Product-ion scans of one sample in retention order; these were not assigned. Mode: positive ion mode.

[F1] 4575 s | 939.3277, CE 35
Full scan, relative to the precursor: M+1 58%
m_z <- c(490.2944, 583.9102, 626.0483, 667.4938, 679.7281, 724.5432, 793.1533, 794.8101, 811.4711, 896.6284, 903.2299, 921.8209, 922.4396, 923.1041)
rel <- c(52, 44, 61, 61, 81, 58, 53, 36, 100, 44, 57, 94, 57, 40)

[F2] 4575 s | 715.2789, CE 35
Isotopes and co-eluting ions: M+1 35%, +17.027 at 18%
m_z <- c(240.9173, 296.2091, 311.0994, 326.2513, 327.2094, 371.2833, 383.3189, 483.3996, 519.5143, 541.3434, 553.0283, 566.5895, 569.8063, 579.5659, 627.2874, 629.1606, 668.0744, 675.7772, 679.5859, 692.5261, 697.2962, 698.2050)
rel <- c(22, 14, 31, 26, 13, 30, 22, 15, 14, 11, 15, 11, 13, 48, 19, 19, 12, 14, 13, 13, 100, 20)

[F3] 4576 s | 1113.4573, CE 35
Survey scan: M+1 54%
m_z <- c(537.3032, 575.3586, 695.3228, 697.5280, 699.3802, 713.4103, 723.4415, 725.4595, 741.3972, 743.4653, 751.4229, 769.3776, 891.6259, 901.4829, 919.5280, 937.4065, 989.3845, 1053.5132, 1067.5229, 1069.4647, 1085.5305, 1095.4841)
rel <- c(7, 17, 9, 8, 19, 9, 30, 35, 29, 21, 14, 34, 10, 8, 100, 56, 15, 12, 17, 20, 39, 44)

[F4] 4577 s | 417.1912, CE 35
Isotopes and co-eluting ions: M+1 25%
m_z <- c(157.0824, 169.0518, 171.0793, 185.1251, 197.0385, 199.2028, 203.1578, 213.1146, 223.0968, 227.2117, 241.1101, 245.2271, 281.2457, 293.1627, 305.0788, 307.2492, 319.1732, 329.2881, 333.2110, 357.2604, 389.2918, 399.2369)
rel <- c(28, 27, 27, 23, 20, 25, 40, 40, 24, 39, 49, 49, 23, 24, 23, 19, 31, 48, 100, 53, 47, 70)

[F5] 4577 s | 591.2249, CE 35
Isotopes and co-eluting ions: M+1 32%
m_z <- c(175.0428, 189.0386, 201.0551, 203.0974, 205.0154, 221.1275, 247.1013, 263.1196, 295.2396, 325.2224, 327.1332, 573.0208)
rel <- c(6, 12, 5, 13, 19, 3, 100, 3, 12, 8, 53, 12)

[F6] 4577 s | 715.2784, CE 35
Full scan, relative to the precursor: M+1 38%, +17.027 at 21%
m_z <- c(323.3265, 326.0975, 353.2296, 370.9547, 399.2087, 497.1915, 498.3804, 520.0713, 522.3765, 525.5223, 526.6580, 532.1542, 539.5648, 543.6651, 579.5102, 589.4145, 599.4577, 631.1602, 653.8907, 661.3827, 686.5737, 697.3246)
rel <- c(15, 49, 44, 32, 18, 37, 18, 72, 42, 36, 14, 16, 15, 14, 17, 18, 14, 13, 13, 17, 16, 100)

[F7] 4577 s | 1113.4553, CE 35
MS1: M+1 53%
m_z <- c(575.3102, 593.4232, 683.3697, 695.3776, 697.4825, 699.4268, 723.4603, 725.5165, 727.5464, 741.3311, 743.5270, 751.2740, 769.3021, 891.3923, 919.4917, 937.4341, 989.4933, 1053.5642, 1067.5071, 1069.4424, 1085.4482, 1095.5482)
rel <- c(16, 7, 10, 9, 16, 12, 28, 35, 8, 30, 10, 17, 23, 18, 100, 43, 12, 13, 19, 22, 40, 33)

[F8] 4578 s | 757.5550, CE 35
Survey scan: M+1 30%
m_z <- c(279.2711, 405.4277, 425.3817, 455.3646, 479.5346, 497.3948, 499.1442, 501.4840, 515.3167, 539.8209, 563.1517, 565.3281, 573.3914, 588.4937, 599.2915, 617.5193, 648.0927, 661.4977, 712.4742, 721.4897, 739.6111, 747.9097)
rel <- c(8, 11, 9, 5, 11, 21, 10, 39, 21, 5, 7, 6, 13, 5, 6, 9, 10, 5, 5, 15, 100, 7)

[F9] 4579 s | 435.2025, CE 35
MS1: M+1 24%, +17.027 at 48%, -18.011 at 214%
m_z <- c(150.9871, 205.1592, 207.1475, 245.2451, 255.0836, 259.2794, 263.1358, 269.0474, 283.1850, 293.1963, 309.1376, 311.2053, 317.0311, 329.1891, 339.2851, 347.2820, 355.2800, 373.3173, 375.3998, 389.1876, 407.3381, 417.2176)
rel <- c(7, 21, 7, 25, 9, 21, 9, 8, 7, 22, 43, 8, 7, 11, 28, 40, 8, 7, 28, 18, 13, 100)

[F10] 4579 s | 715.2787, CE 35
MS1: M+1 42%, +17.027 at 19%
m_z <- c(371.1659, 470.0814, 483.5079, 489.2370, 498.2043, 498.8612, 518.1188, 536.2953, 547.1584, 559.2673, 565.0544, 569.6365, 579.6111, 590.4750, 593.6474, 655.6420, 680.3124, 681.9262, 684.8943, 688.3694, 697.3746, 698.3525)
rel <- c(26, 15, 15, 13, 40, 16, 23, 20, 12, 12, 12, 16, 100, 16, 12, 33, 30, 19, 16, 26, 64, 64)

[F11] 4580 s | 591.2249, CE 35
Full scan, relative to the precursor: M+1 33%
m_z <- c(175.0735, 189.1440, 190.0589, 201.1501, 202.9196, 204.0644, 205.0716, 206.1384, 247.0085, 248.0699, 265.0617, 295.1727, 296.1100, 325.2270, 326.2375, 327.2909, 328.2529, 418.3140, 454.4015, 556.4960, 573.5261, 574.2909)
rel <- c(10, 13, 7, 5, 23, 11, 20, 8, 100, 48, 5, 11, 6, 6, 7, 40, 35, 8, 6, 5, 9, 16)

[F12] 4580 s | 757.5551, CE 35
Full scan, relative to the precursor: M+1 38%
m_z <- c(309.1925, 352.7306, 479.5820, 496.2069, 497.3873, 501.5317, 546.4140, 549.3363, 565.3137, 573.3076, 580.4759, 643.7158, 657.7932, 711.8051, 712.4857, 713.6016, 715.4974, 720.7108, 736.8604, 738.5234, 739.3851, 747.5789)
rel <- c(11, 14, 23, 12, 17, 56, 14, 12, 19, 12, 18, 12, 13, 16, 15, 26, 19, 21, 24, 38, 100, 15)

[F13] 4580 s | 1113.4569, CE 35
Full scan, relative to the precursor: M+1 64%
m_z <- c(547.3596, 549.3209, 575.3433, 671.3027, 695.2269, 699.4106, 723.4368, 725.5409, 741.5076, 743.5294, 751.4180, 769.4728, 891.4532, 919.5010, 937.3856, 971.5018, 989.4639, 1053.5439, 1067.4373, 1069.4418, 1085.6853, 1095.5037)
rel <- c(12, 9, 18, 9, 15, 22, 28, 30, 24, 14, 11, 35, 18, 100, 44, 10, 15, 11, 10, 18, 43, 51)

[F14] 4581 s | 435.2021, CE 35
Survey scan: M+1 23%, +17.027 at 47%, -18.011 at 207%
m_z <- c(205.1496, 214.9740, 231.1471, 245.1854, 255.1237, 259.1454, 263.0953, 269.1105, 283.0861, 291.1546, 293.1301, 309.1687, 311.1745, 329.1899, 339.2233, 347.2284, 371.3086, 375.3331, 389.2926, 399.2272, 407.3362, 417.2849)
rel <- c(21, 5, 5, 20, 8, 20, 7, 5, 12, 9, 18, 57, 5, 9, 21, 25, 5, 22, 17, 9, 14, 100)

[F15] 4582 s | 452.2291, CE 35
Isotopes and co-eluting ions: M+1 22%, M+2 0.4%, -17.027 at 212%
m_z <- c(157.1470, 183.8842, 256.3033, 259.2860, 276.2642, 280.3306, 284.1907, 311.3876, 312.9541, 320.2618, 394.3776, 405.8359, 417.2205, 418.3815, 419.4791, 420.3527, 422.3204, 433.3219, 434.4110, 435.4071, 437.3258, 438.3584)
rel <- c(6, 6, 4, 5, 8, 8, 7, 46, 13, 38, 10, 7, 41, 9, 6, 9, 8, 6, 100, 22, 21, 10)

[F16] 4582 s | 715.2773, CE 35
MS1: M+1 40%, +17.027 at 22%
m_z <- c(371.2314, 385.1608, 389.1191, 407.4222, 417.3632, 425.7188, 458.3342, 473.8330, 485.4962, 498.6945, 525.3439, 568.3993, 569.6796, 579.4073, 580.4327, 634.5605, 651.1894, 672.7015, 681.2377, 684.5862, 686.5883, 698.3157)
rel <- c(36, 21, 13, 14, 14, 19, 13, 21, 14, 12, 18, 13, 28, 100, 11, 15, 21, 14, 29, 17, 11, 64)

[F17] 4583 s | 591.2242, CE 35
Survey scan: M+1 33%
m_z <- c(175.0412, 189.0135, 190.0780, 200.9493, 202.1167, 203.1387, 204.1083, 205.0231, 205.9854, 247.0562, 248.1225, 295.1760, 296.3383, 326.1901, 327.2543, 328.2328, 416.3159, 418.3073, 526.9243, 573.5245, 574.3878)
rel <- c(5, 11, 8, 7, 5, 19, 12, 14, 9, 100, 37, 8, 6, 3, 33, 29, 7, 10, 4, 15, 10)

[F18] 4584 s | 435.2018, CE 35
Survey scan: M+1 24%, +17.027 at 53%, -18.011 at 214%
m_z <- c(167.0220, 205.1263, 245.1701, 255.1269, 259.2760, 269.1470, 283.1145, 287.2692, 291.1051, 293.0685, 309.1263, 329.2866, 339.3486, 347.2698, 355.3169, 375.1674, 389.3715, 399.3382, 403.4151, 407.3202, 417.1971, 418.2979)
rel <- c(5, 24, 18, 7, 15, 8, 9, 6, 8, 19, 65, 6, 17, 23, 6, 16, 15, 8, 9, 13, 100, 8)

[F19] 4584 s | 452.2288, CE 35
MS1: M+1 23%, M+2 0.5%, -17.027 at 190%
m_z <- c(184.0585, 187.0711, 210.1645, 274.2970, 285.2580, 301.2446, 311.3444, 319.3175, 320.3019, 337.9908, 371.3968, 379.0376, 390.9135, 411.1720, 413.9998, 417.2737, 423.4643, 425.2235, 428.7204, 434.3138, 435.2873, 438.1731)
rel <- c(4, 5, 5, 37, 4, 4, 31, 14, 41, 6, 6, 7, 7, 7, 6, 5, 6, 8, 4, 100, 11, 7)

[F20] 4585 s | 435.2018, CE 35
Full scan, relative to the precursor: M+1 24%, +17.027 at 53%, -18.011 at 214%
m_z <- c(150.9564, 205.1869, 231.1268, 245.1672, 255.1684, 259.2798, 269.1198, 291.1717, 293.1931, 309.1298, 310.2042, 329.2651, 339.1586, 347.2317, 375.3521, 376.4001, 389.2878, 390.2970, 403.2250, 407.1545, 417.2237, 418.2788)
rel <- c(10, 29, 8, 19, 10, 26, 9, 10, 27, 73, 23, 8, 22, 27, 16, 14, 15, 9, 16, 12, 100, 66)

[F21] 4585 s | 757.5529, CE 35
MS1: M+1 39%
m_z <- c(426.4099, 439.4460, 479.5086, 482.3309, 495.8483, 497.3860, 501.5383, 515.3080, 522.9431, 540.4424, 559.4058, 594.8568, 615.2984, 644.4857, 658.3797, 674.9304, 685.6412, 725.2520, 738.6166, 739.6534, 741.0413, 743.5580)
rel <- c(13, 13, 46, 21, 19, 73, 25, 28, 16, 16, 12, 26, 13, 14, 12, 14, 15, 15, 52, 100, 34, 17)

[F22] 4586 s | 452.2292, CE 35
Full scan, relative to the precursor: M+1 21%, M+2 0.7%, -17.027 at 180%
m_z <- c(169.0967, 174.9645, 184.0992, 200.1424, 273.2242, 301.2104, 320.2959, 325.6762, 330.7851, 366.4294, 385.3475, 392.3720, 410.1762, 420.8782, 423.2721, 424.4231, 433.6568, 434.3373, 435.3019)
rel <- c(4, 10, 12, 4, 10, 20, 34, 7, 4, 11, 9, 9, 11, 5, 27, 7, 13, 100, 21)

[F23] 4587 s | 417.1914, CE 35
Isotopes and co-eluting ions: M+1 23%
m_z <- c(169.0582, 171.1276, 187.1977, 199.0628, 203.1966, 213.1948, 223.0874, 227.0862, 241.1323, 245.1486, 281.1369, 293.1339, 311.1228, 319.1154, 321.2445, 329.2173, 333.2118, 357.1833, 358.2163, 389.2842, 399.2166, 400.2207)
rel <- c(23, 24, 25, 25, 35, 30, 23, 43, 65, 62, 39, 26, 22, 26, 23, 75, 100, 76, 23, 49, 81, 23)

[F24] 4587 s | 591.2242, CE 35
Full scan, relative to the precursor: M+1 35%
m_z <- c(174.9210, 177.0716, 189.1479, 190.0457, 191.1381, 203.2162, 204.1990, 205.0813, 247.0460, 248.0497, 295.2731, 325.1506, 327.2371, 328.2851, 406.2664, 410.1155, 416.4717, 418.4160, 455.1971, 554.0497, 574.1555, 583.1376)
rel <- c(5, 6, 12, 10, 7, 11, 16, 27, 100, 57, 9, 5, 29, 44, 4, 5, 8, 15, 5, 10, 45, 6)

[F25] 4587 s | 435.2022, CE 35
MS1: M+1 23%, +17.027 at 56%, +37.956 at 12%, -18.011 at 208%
m_z <- c(151.0661, 205.1631, 245.2406, 254.2509, 259.1624, 263.1528, 269.1023, 293.1228, 309.1366, 310.1241, 339.3633, 340.3593, 347.2524, 375.2182, 389.3682, 390.2108, 399.3720, 403.4651, 404.3344, 407.2287, 417.2440, 418.3406)
rel <- c(10, 28, 19, 11, 15, 8, 9, 22, 74, 22, 27, 9, 18, 12, 19, 14, 10, 18, 31, 10, 100, 60)

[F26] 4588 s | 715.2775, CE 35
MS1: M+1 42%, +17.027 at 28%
m_z <- c(307.2174, 326.2847, 427.7672, 437.1517, 462.9791, 468.3101, 482.4382, 485.4651, 498.9106, 503.6008, 516.7171, 533.2558, 551.3951, 563.3898, 579.3666, 582.3974, 587.1895, 587.8499, 655.5882, 697.4571, 698.1995, 699.0472)
rel <- c(29, 39, 22, 45, 18, 22, 24, 27, 40, 18, 18, 26, 30, 22, 81, 29, 28, 19, 28, 100, 95, 18)

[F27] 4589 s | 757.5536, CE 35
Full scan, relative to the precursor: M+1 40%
m_z <- c(358.7858, 400.3293, 420.6785, 435.1993, 441.3408, 480.2137, 497.3565, 498.2568, 501.4743, 502.7889, 505.3549, 517.4241, 521.5333, 562.2564, 567.6808, 603.4501, 681.6342, 711.9244, 714.6202, 725.9240, 727.6369, 740.3965)
rel <- c(46, 25, 24, 25, 23, 31, 46, 43, 57, 49, 39, 100, 21, 28, 23, 22, 35, 35, 34, 26, 37, 45)

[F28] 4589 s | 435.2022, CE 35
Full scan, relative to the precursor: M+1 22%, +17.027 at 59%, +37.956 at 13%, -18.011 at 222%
m_z <- c(205.1817, 245.2169, 254.2478, 259.2180, 283.1269, 293.2008, 309.1854, 310.1592, 339.3236, 347.3295, 375.2882, 376.4073, 389.3479, 390.3413, 391.3692, 394.9661, 399.2502, 403.3941, 404.3583, 408.2814, 417.2580, 418.2658)
rel <- c(15, 13, 10, 13, 11, 20, 48, 26, 14, 26, 17, 16, 19, 10, 9, 8, 9, 43, 32, 9, 92, 100)

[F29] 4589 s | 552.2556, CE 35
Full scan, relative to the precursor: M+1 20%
m_z <- c(372.2742, 404.7110, 405.3170, 423.1783, 477.2628, 534.4666, 543.0195)
rel <- c(50, 10, 100, 27, 13, 6, 3)

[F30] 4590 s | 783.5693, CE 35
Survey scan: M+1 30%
m_z <- c(243.0368, 284.8378, 408.2023, 413.1816, 443.3137, 473.4186, 502.0300, 504.2243, 565.5966, 567.5305, 585.4627, 599.9822, 601.6096, 610.7186, 663.4280, 700.5146, 721.3910, 723.3398, 736.6955, 737.4338, 765.3055, 769.2648)
rel <- c(26, 38, 31, 33, 48, 46, 36, 26, 26, 43, 31, 28, 46, 28, 28, 31, 28, 47, 31, 26, 100, 28)

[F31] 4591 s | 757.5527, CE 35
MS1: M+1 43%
m_z <- c(315.0256, 458.3945, 479.2869, 498.5099, 501.4893, 502.4666, 504.3646, 516.8103, 594.8557, 609.5324, 629.0798, 650.2546, 698.1494, 712.7486, 713.5018, 715.6415, 720.0926, 726.6393, 729.5396, 739.5936, 740.4810, 742.7803)
rel <- c(24, 48, 53, 27, 100, 56, 25, 64, 30, 32, 31, 29, 53, 39, 56, 41, 29, 39, 29, 53, 59, 25)

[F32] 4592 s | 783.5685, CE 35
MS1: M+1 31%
m_z <- c(271.3088, 438.3076, 440.2280, 470.3028, 483.5676, 533.7838, 542.7262, 555.9769, 558.4739, 564.5947, 572.2855, 592.5543, 603.4594, 677.4844, 680.3587, 708.2666, 747.0560, 749.4980, 760.5002, 765.2495, 773.6913, 775.3033)
rel <- c(46, 59, 32, 33, 30, 35, 30, 54, 30, 22, 22, 22, 25, 32, 46, 94, 78, 27, 44, 100, 98, 27)

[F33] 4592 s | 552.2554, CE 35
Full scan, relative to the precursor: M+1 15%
m_z <- c(372.3304, 405.2722, 423.1519, 477.3363, 534.4938)
rel <- c(42, 100, 16, 11, 8)

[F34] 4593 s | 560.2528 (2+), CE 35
m_z <- c(485.7366, 486.5970, 487.3338, 494.7173, 495.7119, 496.3971, 500.0164, 512.5262, 521.9518, 522.7965, 523.4490, 542.5270, 551.2849, 552.0224, 810.4681, 843.6589, 887.6207, 898.6660, 915.4079, 989.5728, 990.5838, 991.5637)
rel <- c(13, 11, 11, 26, 90, 10, 10, 10, 29, 100, 29, 10, 31, 30, 54, 15, 14, 34, 18, 13, 76, 11)

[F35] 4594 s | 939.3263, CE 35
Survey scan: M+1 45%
m_z <- c(363.3348, 391.0664, 602.8310, 612.9841, 630.3015, 635.1954, 661.7005, 697.0108, 722.7543, 756.6295, 775.3605, 777.7213, 781.1702, 819.5725, 820.4213, 823.4202, 904.2936, 907.5028, 911.4078, 920.5848, 921.5879, 922.2455)
rel <- c(38, 40, 43, 29, 48, 100, 29, 32, 40, 77, 97, 51, 32, 32, 35, 32, 29, 35, 29, 55, 50, 52)

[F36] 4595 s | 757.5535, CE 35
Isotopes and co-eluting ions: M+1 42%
m_z <- c(257.2874, 324.1388, 479.3136, 493.7449, 497.2396, 498.1884, 501.3405, 517.5026, 519.3975, 534.4446, 536.9485, 568.1497, 578.4663, 645.3554, 660.5855, 663.9741, 682.7165, 698.7195, 706.8320, 722.8706, 726.4620, 739.5001)
rel <- c(20, 22, 62, 20, 52, 57, 66, 19, 32, 38, 57, 19, 22, 38, 30, 30, 19, 20, 19, 36, 26, 100)

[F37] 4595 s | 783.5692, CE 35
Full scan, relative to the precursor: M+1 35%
m_z <- c(350.9893, 393.1389, 419.4178, 503.3332, 521.4357, 524.8255, 572.2904, 587.1556, 589.4352, 594.4794, 651.5562, 684.3076, 695.6226, 701.1248, 708.0278, 716.0696, 721.1464, 730.9289, 748.5428, 752.0719, 765.1667, 766.5899)
rel <- c(29, 23, 29, 27, 64, 33, 18, 35, 73, 25, 29, 23, 44, 18, 23, 38, 27, 18, 47, 64, 100, 31)

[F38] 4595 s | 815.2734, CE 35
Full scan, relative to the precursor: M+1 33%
m_z <- c(245.2907, 368.1068, 487.5353, 535.2998, 539.7708, 542.9136, 553.1799, 560.7734, 575.1119, 616.4654, 622.2153, 629.4116, 652.8324, 659.4293, 676.9498, 695.1859, 695.9404, 704.5496, 765.2214, 768.9183, 796.6116, 797.5591)
rel <- c(16, 20, 17, 24, 17, 28, 100, 15, 44, 21, 22, 19, 15, 44, 54, 34, 35, 21, 20, 36, 20, 42)

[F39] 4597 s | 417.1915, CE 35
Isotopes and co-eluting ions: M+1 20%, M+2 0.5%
m_z <- c(157.0272, 169.0634, 171.0592, 185.0171, 199.1566, 203.0483, 213.2198, 223.1631, 227.2507, 241.1929, 245.2519, 281.1451, 293.1532, 305.1411, 319.2094, 321.1112, 329.2902, 333.2018, 357.2419, 389.1980, 398.2364, 399.2954)
rel <- c(29, 34, 25, 30, 27, 42, 38, 23, 43, 53, 71, 31, 31, 28, 37, 25, 40, 100, 62, 52, 28, 100)

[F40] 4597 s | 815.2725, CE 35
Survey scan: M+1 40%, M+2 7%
m_z <- c(240.9006, 366.0232, 385.0134, 553.2253, 575.4461, 614.9869, 652.4572, 659.3254, 661.3426, 676.0933, 676.7220, 677.3509, 695.0633, 731.7326, 740.3793, 753.3224, 769.6859, 779.4976, 787.5927, 796.3868, 797.7112, 799.7208)
rel <- c(45, 20, 23, 62, 39, 21, 23, 36, 20, 23, 73, 36, 35, 21, 20, 27, 45, 38, 37, 100, 66, 33)

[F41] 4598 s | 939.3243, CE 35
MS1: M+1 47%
m_z <- c(416.8274, 526.3890, 540.7511, 557.3975, 567.4240, 639.4590, 648.4532, 700.5606, 774.5046, 783.7784, 801.2076, 838.6518, 863.3498, 882.2714, 885.0125, 893.3491, 902.8995, 921.4019)
rel <- c(18, 37, 29, 35, 18, 26, 34, 23, 29, 37, 48, 26, 34, 39, 33, 100, 53, 89)

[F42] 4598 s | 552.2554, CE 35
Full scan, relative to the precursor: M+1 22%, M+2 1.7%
m_z <- c(372.3185, 405.2459, 423.2877, 477.3337, 533.4524, 534.4682)
rel <- c(18, 100, 10, 13, 3, 6)

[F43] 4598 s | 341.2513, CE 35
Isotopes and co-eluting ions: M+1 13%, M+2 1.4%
m_z <- c(120.9594, 247.2493, 323.2427)
rel <- c(4, 6, 100)

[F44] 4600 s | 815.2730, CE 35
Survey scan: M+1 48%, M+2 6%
m_z <- c(309.1644, 430.1079, 467.3588, 535.1431, 539.2744, 553.2304, 557.3322, 564.1154, 617.4724, 625.7268, 635.6423, 655.6984, 659.1553, 676.8749, 685.6103, 694.7047, 695.4026, 731.9451, 750.0908, 771.6402, 796.6440, 797.7656)
rel <- c(29, 25, 27, 29, 15, 100, 23, 18, 29, 20, 23, 16, 20, 98, 31, 55, 54, 43, 29, 16, 58, 23)

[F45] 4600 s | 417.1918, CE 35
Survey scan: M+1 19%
m_z <- c(129.0239, 156.9707, 167.0842, 168.9041, 185.1546, 198.9680, 203.1590, 213.1825, 227.1222, 241.1858, 245.3081, 262.9469, 269.1277, 293.2257, 305.1388, 319.1986, 321.1898, 329.2471, 333.1940, 357.2968, 389.2754, 399.1436)
rel <- c(19, 16, 16, 23, 20, 23, 37, 35, 33, 51, 46, 19, 21, 27, 20, 35, 18, 51, 79, 51, 44, 100)

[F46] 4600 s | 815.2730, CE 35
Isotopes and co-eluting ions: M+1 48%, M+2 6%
m_z <- c(241.1619, 258.0894, 309.1589, 478.5563, 495.2679, 507.0662, 553.2476, 557.5406, 570.4344, 657.2536, 659.3470, 660.4331, 668.3511, 669.4539, 676.1151, 676.8716, 678.3593, 695.2053, 696.2186, 788.5827, 797.3826, 798.5165)
rel <- c(22, 21, 31, 47, 20, 27, 100, 23, 49, 28, 31, 60, 33, 42, 24, 43, 56, 70, 31, 31, 93, 44)

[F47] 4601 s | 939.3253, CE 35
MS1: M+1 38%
m_z <- c(456.2361, 485.4146, 724.5439, 758.1561, 809.4512, 814.4227, 832.6039, 863.6447, 901.7755, 903.4028, 908.7401, 920.7128, 921.5759)
rel <- c(100, 77, 43, 55, 49, 49, 72, 54, 83, 54, 60, 78, 44)

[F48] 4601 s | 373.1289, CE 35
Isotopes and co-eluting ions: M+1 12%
m_z <- c(132.9961, 137.0439, 140.9933, 151.0607, 152.9692, 161.0573, 165.0014, 183.0312, 187.0456, 205.0923, 234.2068, 313.2785, 324.1537, 327.1516, 328.3356, 341.4109, 354.3919, 355.2107, 356.3132, 363.2942)
rel <- c(15, 3, 4, 6, 4, 12, 37, 37, 52, 100, 5, 7, 8, 8, 4, 20, 10, 33, 30, 5)

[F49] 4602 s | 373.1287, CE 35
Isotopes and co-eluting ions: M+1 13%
m_z <- c(132.9992, 136.9778, 141.1099, 150.9850, 152.9097, 161.0696, 163.1051, 165.0260, 183.0154, 187.0449, 193.0614, 205.0040, 233.0498, 234.1420, 314.3680, 324.3724, 327.2403, 337.0916, 341.3645, 355.3441, 356.3673, 363.7400)
rel <- c(13, 3, 5, 6, 6, 14, 4, 40, 41, 59, 3, 100, 8, 10, 4, 7, 11, 4, 17, 31, 38, 6)

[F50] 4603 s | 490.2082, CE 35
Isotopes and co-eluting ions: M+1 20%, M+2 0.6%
m_z <- c(182.8446, 242.0570, 276.0064, 310.1599, 322.2436, 340.2782, 358.7733, 372.9716, 389.3388, 390.3590, 392.2157, 407.7269, 416.8358, 425.4723, 431.1630, 433.8278, 438.2267, 448.4153, 470.6526, 472.3087, 473.0594, 480.1038)
rel <- c(18, 16, 12, 12, 9, 10, 10, 100, 10, 15, 21, 11, 20, 11, 16, 12, 10, 11, 12, 54, 21, 9)

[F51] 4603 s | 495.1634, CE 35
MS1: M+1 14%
m_z <- c(160.9506, 165.0114, 185.0672, 187.0628, 205.1441, 342.2037, 373.0717, 395.2095, 451.2659)
rel <- c(4, 3, 12, 11, 14, 4, 4, 100, 10)

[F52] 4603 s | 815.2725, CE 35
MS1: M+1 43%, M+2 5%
m_z <- c(392.2604, 478.7470, 536.6648, 553.3785, 570.6658, 632.4533, 648.5406, 651.2565, 656.2043, 666.2443, 669.5048, 676.9057, 695.4539, 726.6056, 742.5679, 755.5300, 756.5009, 771.5141, 780.3892, 797.4402, 798.3829, 808.2249)
rel <- c(30, 28, 31, 64, 28, 30, 40, 30, 32, 32, 41, 83, 100, 33, 35, 32, 97, 30, 33, 32, 84, 30)

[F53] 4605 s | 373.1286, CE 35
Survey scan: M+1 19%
m_z <- c(132.9901, 136.9729, 141.0695, 151.0219, 160.9650, 163.0618, 165.0182, 183.0159, 187.0136, 194.1665, 205.0303, 233.1177, 234.1389, 313.7963, 323.2028, 324.3627, 327.2091, 328.4004, 337.2513, 341.2441, 355.2430, 356.3364)
rel <- c(16, 3, 4, 6, 16, 5, 42, 39, 48, 4, 100, 12, 9, 4, 3, 6, 12, 3, 4, 19, 25, 25)

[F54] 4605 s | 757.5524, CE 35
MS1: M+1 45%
m_z <- c(326.2875, 389.2295, 497.5526, 501.5864, 547.6220, 575.2930, 579.1899, 622.9020, 657.4025, 663.2712, 674.6982, 680.4703, 682.2110, 695.4956, 711.4558, 715.5764, 721.3088, 738.6424, 739.5552, 740.7177, 741.4662, 743.1213)
rel <- c(28, 28, 53, 50, 36, 42, 33, 33, 35, 40, 53, 35, 29, 26, 60, 100, 26, 44, 85, 30, 38, 50)

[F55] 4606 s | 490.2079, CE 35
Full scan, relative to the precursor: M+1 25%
m_z <- c(182.8139, 237.2057, 294.1859, 296.2112, 327.1754, 338.1190, 351.1179, 355.2659, 362.1126, 373.0380, 405.4763, 425.9345, 427.7274, 433.2033, 440.5271, 447.8304, 458.4242, 463.6819, 471.6769, 472.3785, 475.6583, 481.1405)
rel <- c(36, 8, 7, 11, 9, 7, 15, 7, 10, 100, 10, 45, 13, 8, 13, 7, 8, 7, 13, 40, 16, 20)

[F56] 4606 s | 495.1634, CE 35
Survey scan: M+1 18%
m_z <- c(161.0434, 164.9424, 183.0172, 185.0519, 187.0984, 205.0027, 373.0890, 395.2014, 451.3317)
rel <- c(4, 4, 3, 9, 11, 13, 7, 100, 12)

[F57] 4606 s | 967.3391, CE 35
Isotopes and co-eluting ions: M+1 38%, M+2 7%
m_z <- c(284.0453, 345.3778, 513.5585, 640.5380, 764.5991, 797.5879, 903.6490, 910.4012, 948.3970, 949.7263)
rel <- c(28, 19, 15, 19, 25, 28, 25, 51, 28, 100)

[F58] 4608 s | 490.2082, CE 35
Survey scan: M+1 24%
m_z <- c(143.9968, 160.8405, 174.8171, 204.9801, 286.0241, 327.0743, 364.1754, 371.3880, 373.0326, 374.6534, 402.0596, 407.1946, 410.2388, 415.1315, 430.3065, 440.1679, 442.7670, 443.9026, 471.4857, 472.5764)
rel <- c(7, 11, 12, 10, 9, 8, 9, 9, 100, 14, 24, 6, 21, 11, 12, 14, 18, 13, 23, 30)

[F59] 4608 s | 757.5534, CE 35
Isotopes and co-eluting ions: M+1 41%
m_z <- c(379.1583, 445.4550, 479.3033, 497.5634, 501.4714, 515.4451, 520.9751, 531.6384, 538.0143, 573.6245, 576.7366, 597.4291, 639.3605, 656.8348, 666.8779, 667.5605, 697.4598, 726.3698, 738.7056, 739.6105, 741.5051, 742.1942)
rel <- c(13, 13, 21, 37, 100, 18, 20, 11, 27, 26, 14, 15, 14, 29, 20, 17, 12, 19, 61, 24, 13, 12)

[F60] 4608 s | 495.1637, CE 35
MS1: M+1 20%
m_z <- c(160.9904, 165.0048, 185.0233, 187.0453, 205.0451, 342.1841, 373.1053, 395.1826, 451.2515)
rel <- c(4, 5, 10, 10, 15, 3, 5, 100, 9)

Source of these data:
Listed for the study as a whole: Petroselinum crispum, blank sample
Mass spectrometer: LTQ-FT (Thermo Fisher Scientific)
Sample: organism: Petroselinum crispum; cultivar: Paramount; tissue: root; treatment: cultivation shelf grown, 34S labeled
Data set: LC-MS analysis of parsley
Repository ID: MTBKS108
